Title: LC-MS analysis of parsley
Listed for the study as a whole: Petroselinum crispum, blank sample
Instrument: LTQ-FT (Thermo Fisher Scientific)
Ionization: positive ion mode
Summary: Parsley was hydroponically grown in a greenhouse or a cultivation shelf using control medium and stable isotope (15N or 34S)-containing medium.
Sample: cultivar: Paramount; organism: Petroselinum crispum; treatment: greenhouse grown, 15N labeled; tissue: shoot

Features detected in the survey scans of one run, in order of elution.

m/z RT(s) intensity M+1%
369.1183 2597 8.9e4 21
411.1288 2597 5.0e4 24
699.2813 2597 3.3e4 36
827.2256 2597 3.0e4 53
1128.4153 2597 2.6e4 63
404.1554 2599 8.3e4 19
425.0929 2599 3.6e4 -
341.1385 2599 3.4e4 24
1058.4261 2599 3.1e4 53
393.1183 2599 2.8e4 17
780.2936 2599 2.6e4 -
482.2239 2599 2.6e4 -
183.0864 2599 2.5e4 -
669.2708 2599 2.3e4 19
395.1914 2600 4.7e4 16
526.2177 2600 2.8e4 -
412.2180 2600 2.8e4 -
735.2269 2602 1.2e5 39
643.3179 2602 7.8e4 26
979.2736 2602 3.4e4 43
406.2439 2602 3.0e4 -
660.3448 2602 3.0e4 25
372.2414 2602 2.8e4 -
480.4725 2602 2.4e4 -
861.4338 2604 5.0e4 -
613.9349 2604 2.9e4 -
548.3104 2606 1.1e5 25
541.2083 2606 1.0e5 20
309.1730 2606 3.4e4 -
464.1766 2606 2.8e4 -
863.3628 2606 2.7e4 40
697.2434 2608 6.6e4 28
546.3126 2608 6.1e4 29
475.2179 2608 4.4e4 -
581.6097 2608 3.5e4 -
441.2334 2608 3.4e4 -
525.2344 2608 3.1e4 -
650.0307 2608 3.0e4 -
616.2607 2609 7.3e4 29
444.2806 2609 7.0e4 20
450.1974 2609 4.0e4 23
638.2300 2609 3.2e4 35
657.2707 2609 3.0e4 35
437.1787 2611 1.1e5 16
307.1025 2611 1.1e5 13
540.2446 2611 7.6e4 26
547.3333 2611 4.7e4 27
581.5915 2611 3.1e4 -
650.0070 2611 2.5e4 -
641.1721 2611 2.4e4 -
845.3398 2612 1.2e5 43
581.6004 2612 4.5e4 -
876.4452 2612 3.0e4 41
690.6528 2612 2.8e4 -
736.6974 2612 2.7e4 -
552.5215 2612 2.7e4 -
488.1668 2612 2.6e4 -
476.1763 2612 2.4e4 -
941.2955 2612 2.4e4 -
580.3366 2612 2.4e4 -
467.2854 2614 1.2e5 21
515.2889 2614 5.1e4 28
526.2127 2614 4.1e4 -
650.0217 2614 3.9e4 -
613.9105 2614 3.4e4 -
480.4574 2614 3.0e4 -
859.4180 2614 2.6e4 47
578.3574 2616 1.2e5 17
571.2554 2616 9.5e4 26
433.1708 2616 3.4e4 18
483.2604 2616 2.9e4 50
183.0861 2616 2.7e4 -
555.2814 2616 2.5e4 -
480.4634 2618 3.2e4 -
552.5356 2618 2.9e4 -
605.3387 2618 2.6e4 -
537.3276 2620 4.5e4 -
526.2245 2620 4.4e4 -
581.6169 2620 4.3e4 -
611.1612 2620 3.5e4 -
614.2660 2620 2.7e4 -
652.4121 2622 1.2e5 32
639.1564 2622 4.2e4 31
436.2181 2622 4.0e4 23
467.2256 2625 1.1e5 23
474.3274 2625 9.3e4 23
446.2876 2625 8.0e4 -
371.1832 2625 7.4e4 16
473.2020 2625 6.1e4 23
506.2996 2625 3.3e4 -
679.3546 2625 3.1e4 -
575.2470 2625 3.0e4 -
666.2613 2625 2.7e4 -
714.3915 2627 3.2e4 46
581.6246 2627 2.8e4 -
650.0465 2627 2.5e4 -
482.2600 2629 4.4e4 -
540.3021 2629 3.4e4 27
549.1458 2629 3.0e4 23
526.2191 2631 3.2e4 -
